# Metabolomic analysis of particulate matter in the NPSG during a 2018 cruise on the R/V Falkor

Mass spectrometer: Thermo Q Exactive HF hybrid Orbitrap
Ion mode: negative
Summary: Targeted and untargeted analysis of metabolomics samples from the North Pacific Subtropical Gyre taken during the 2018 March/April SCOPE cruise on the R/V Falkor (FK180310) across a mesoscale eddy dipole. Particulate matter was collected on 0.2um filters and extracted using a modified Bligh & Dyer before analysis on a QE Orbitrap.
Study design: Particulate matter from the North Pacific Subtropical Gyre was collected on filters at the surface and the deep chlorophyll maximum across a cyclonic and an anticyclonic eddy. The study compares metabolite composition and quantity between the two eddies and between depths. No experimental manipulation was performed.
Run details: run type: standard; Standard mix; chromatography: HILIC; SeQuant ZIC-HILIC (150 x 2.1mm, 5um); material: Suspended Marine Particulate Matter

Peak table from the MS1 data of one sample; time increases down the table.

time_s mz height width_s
413 121.040 1.4e5 5
413 196.866 1.4e5 6
413 187.061 1.0e5 26
413 257.103 8.6e4 31
414 90.009 1.5e5 10
415 135.030 1.5e5 11
415 284.268 1.2e5 13
418 213.073 1.0e5 23
418 135.982 8.2e4 6
419 126.997 1.6e5 4
419 317.161 8.9e4 9
421 61.036 2.4e5 74
421 114.019 1.3e5 6
421 108.019 1.1e5 16
421 273.098 1.1e5 17
421 97.040 9.5e4 6
421 108.056 8.1e4 11
422 133.984 4.0e5 34
422 173.045 3.7e5 157
422 162.041 1.5e5 16
422 96.056 1.5e5 18
422 149.046 8.8e4 6
422 127.050 7.2e4 5
423 214.832 1.2e5 18
423 158.007 9.4e4 6
424 171.138 1.2e5 42
424 214.080 8.4e4 5
425 60.979 1.4e5 17
425 172.062 1.4e5 7
425 198.078 1.3e5 5
425 142.962 1.3e5 37
425 151.062 1.2e5 14
425 101.023 7.2e4 11
426 61.017 5.4e5 7
426 60.869 5.1e5 5
426 307.140 8.8e4 13
426 229.108 8.6e4 12
427 126.986 2.0e5 19
428 335.171 6.9e4 14
429 60.957 1.6e5 5
